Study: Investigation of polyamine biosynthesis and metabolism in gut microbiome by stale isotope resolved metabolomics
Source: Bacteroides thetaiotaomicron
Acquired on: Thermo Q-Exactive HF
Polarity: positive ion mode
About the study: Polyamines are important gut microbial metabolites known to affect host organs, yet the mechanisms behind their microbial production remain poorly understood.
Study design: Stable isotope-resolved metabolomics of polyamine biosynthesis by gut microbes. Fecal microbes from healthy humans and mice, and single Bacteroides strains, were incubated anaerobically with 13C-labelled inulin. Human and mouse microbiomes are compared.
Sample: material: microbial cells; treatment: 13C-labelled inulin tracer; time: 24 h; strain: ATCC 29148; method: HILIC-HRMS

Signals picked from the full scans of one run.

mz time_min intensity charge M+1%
150.0445 5.93 3.0e5 - -
74.0245 5.94 2.7e5 - -
304.8691 5.95 5.5e5 - -
132.1080 5.97 1.7e6 - -
69.0705 5.97 1.6e6 - -
132.1096 5.97 1.1e6 - -
120.0480 5.97 5.9e5 - -
74.0244 5.97 2.7e5 - -
315.1581 5.98 2.6e6 - -
151.0579 5.98 1.8e6 - -
102.0376 5.98 1.6e6 - -
166.0532 5.98 1.2e6 - -
235.1650 5.98 1.0e6 - -
176.1394 5.98 7.9e5 - -
132.1146 5.98 3.7e5 - -
86.0939 5.98 3.5e5 - -
184.1696 5.98 3.4e5 - -
104.6608 5.98 3.0e5 - -
427.1853 5.98 3.0e5 - -
145.1053 5.98 2.7e5 - -
333.1146 5.99 1.9e6 - -
296.1273 5.99 3.7e5 - -
87.0940 5.99 2.8e5 - -
74.0245 6.00 3.0e5 - -
373.2555 6.00 2.7e5 - -
304.8730 6.01 5.5e5 - -
149.5273 6.01 4.0e5 - -
150.5919 6.01 3.6e5 - -
132.1875 6.02 7.5e5 - -
150.1624 6.02 5.7e5 - -
146.0270 6.02 4.1e5 - -
150.0715 6.02 2.7e5 - -
132.0972 6.03 2.4e6 - -
150.0527 6.03 1.7e6 - -
150.0655 6.03 1.4e6 - -
132.0159 6.03 9.4e5 - -
149.9535 6.03 7.3e5 - -
61.0116 6.03 7.3e5 - -
151.0552 6.03 6.2e5 - -
118.0323 6.03 4.0e5 - -
150.0466 6.03 3.7e5 - -
102.0553 6.04 1.2e6 - -
150.0694 6.04 5.4e5 - -
275.1247 6.04 5.3e5 - -
111.0919 6.04 3.7e5 - -
132.1895 6.04 3.3e5 - -
144.1019 6.05 3.0e6 - -
148.0426 6.05 2.5e6 - -
487.3925 6.05 1.7e6 1 32
414.1979 6.05 1.6e6 1 24
345.2493 6.05 1.4e6 1 18
115.0868 6.05 1.3e6 - -
131.9969 6.05 7.1e5 - -
150.1852 6.05 4.5e5 - -
185.0672 6.05 4.5e5 - -
87.0268 6.05 3.6e5 - -
118.0813 6.05 2.9e5 - -
269.0879 6.06 6.6e5 - -
260.1967 6.06 6.2e5 - -
186.0595 6.06 3.4e5 - -
261.1014 6.07 2.6e5 - -
132.5427 6.10 3.1e5 - -
121.0319 6.10 2.7e5 - -
228.2321 6.11 3.0e6 1 17
102.1281 6.11 2.0e6 - -
155.0926 6.11 6.9e5 - -
696.3302 6.11 3.1e5 - -
214.1266 6.11 2.9e5 - -
302.1539 6.11 2.9e5 - -
241.1545 6.11 2.5e5 - -
223.0936 6.12 5.8e5 - -
258.1811 6.12 3.7e5 - -
132.1886 6.15 6.7e5 - -
150.1627 6.15 5.4e5 - -
304.8739 6.15 2.8e5 - -
245.1324 6.16 1.3e6 - -
336.2278 6.16 5.6e5 - -
134.0351 6.16 5.3e5 - -
127.0728 6.16 5.2e5 - -
326.1820 6.16 4.7e5 - -
132.0168 6.16 3.3e5 - -
132.2077 6.16 2.6e5 - -
204.1060 6.17 3.7e5 - -
213.1233 6.20 2.1e6 - -
132.0983 6.20 1.7e6 - -
130.0863 6.20 1.6e6 - -
212.1041 6.20 1.5e6 1 11
154.0723 6.20 1.2e6 - -
230.2478 6.20 6.6e5 - -
150.0517 6.20 6.4e5 - -
348.6689 6.20 2.9e5 - -
169.0971 6.23 2.8e5 - -
129.1022 6.26 1.9e6 - -
72.0814 6.27 2.4e6 - -
204.9279 6.27 3.9e5 - -
150.0658 6.27 2.8e5 - -
182.0925 6.28 2.7e5 - -
351.1658 6.28 2.6e5 - -
414.2708 6.28 2.5e5 - -
266.1245 6.29 1.9e6 1 12
289.1392 6.29 8.8e5 - -
300.1439 6.29 7.4e5 - -
310.3101 6.29 5.3e5 1 23
192.0866 6.29 5.2e5 - -
189.0869 6.29 5.1e5 - -
196.1206 6.29 3.9e5 - -
140.0342 6.29 2.8e5 - -
145.0784 6.29 2.6e5 - -
163.1328 6.30 3.0e6 - -
187.1076 6.30 1.2e6 1 13
144.0807 6.30 5.1e5 - -
288.1076 6.30 3.5e5 - -
568.2722 6.30 3.4e5 - -
316.1406 6.30 3.1e5 - -
270.1195 6.30 3.0e5 - -
115.0868 6.31 1.3e6 - -
60.0451 6.32 4.2e5 - -
145.0782 6.35 3.9e5 - -
117.0578 6.35 3.3e5 - -
205.2644 6.36 5.7e5 - -
191.0815 6.36 4.3e5 - -
204.9280 6.36 3.7e5 - -
72.0814 6.37 3.3e6 - -
190.0862 6.37 3.0e5 - -
263.1732 6.38 2.8e6 2 28
525.3392 6.38 2.8e6 1 28
252.1089 6.38 1.6e6 - -
542.4312 6.38 1.5e6 1 37
212.1392 6.38 1.3e6 - -
146.0600 6.38 1.3e6 - -
486.1814 6.38 4.5e5 1 26
227.0789 6.38 3.8e5 - -
203.1391 6.38 3.6e5 - -
341.2182 6.38 3.5e5 - -
194.0808 6.38 3.4e5 - -
216.1339 6.38 2.7e5 - -
143.0732 6.38 2.5e5 - -
102.1281 6.39 2.8e6 - -
221.0919 6.39 2.7e6 - -
219.0763 6.39 1.4e6 1 15
175.0866 6.39 1.2e6 - -
157.0760 6.39 1.2e6 1 12
172.0716 6.39 9.6e5 - -
218.0923 6.39 9.0e5 - -
130.0652 6.39 8.0e5 - -
391.2334 6.39 6.6e5 - -
158.0839 6.39 6.5e5 - -
118.0654 6.39 6.4e5 - -
132.0808 6.39 6.3e5 - -
144.0808 6.39 6.3e5 - -
155.0450 6.39 5.0e5 - -
221.6421 6.39 4.7e5 - -
195.1128 6.39 4.6e5 - -
160.0756 6.39 4.2e5 - -
201.0658 6.39 3.4e5 - -
206.0945 6.40 1.3e6 - -
377.1817 6.40 3.0e5 - -
172.1080 6.41 3.5e5 - -
203.0814 6.41 3.1e5 - -
205.1117 6.42 4.7e5 - -
117.0579 6.42 3.1e5 - -
333.1918 6.43 5.5e5 1 23
466.4366 6.44 3.7e5 1 30
357.2493 6.44 3.4e5 - -
139.0583 6.45 9.8e5 - -
84.0813 6.45 8.6e5 - -
114.0916 6.45 8.1e5 - -
426.1865 6.45 5.9e5 1 21
204.2491 6.45 2.5e5 - -
118.0814 6.46 4.0e5 - -
205.0928 6.47 1.8e6 - -
336.3258 6.48 7.8e5 - -
145.0785 6.48 6.4e5 - -
157.0971 6.48 3.6e5 - -
185.1284 6.48 3.2e5 - -
204.8940 6.48 2.8e5 - -
102.1281 6.49 3.0e6 - -
204.0866 6.50 1.7e6 - -
164.1363 6.50 3.2e5 - -
228.1958 6.50 2.8e5 - -
399.2349 6.50 2.7e5 - -
366.3729 6.51 3.3e5 - -
420.2399 6.51 3.0e5 - -
356.3715 6.51 2.5e5 - -
279.1590 6.52 6.8e5 - -
383.3993 6.52 4.2e5 - -
260.1240 6.53 1.6e6 1 14
224.1270 6.53 8.1e5 - -
278.1232 6.53 5.2e5 - -
259.1133 6.53 3.1e5 - -
149.0234 6.53 2.9e5 - -
214.0907 6.53 2.8e5 - -
118.0814 6.54 5.5e5 - -
186.0760 6.56 3.5e5 - -
363.2100 6.56 2.5e5 - -
258.1100 6.57 3.3e6 - -
216.0978 6.57 2.0e6 1 10
222.0971 6.57 2.0e6 - -
130.0863 6.57 1.7e6 - -
237.0868 6.57 5.0e5 - -
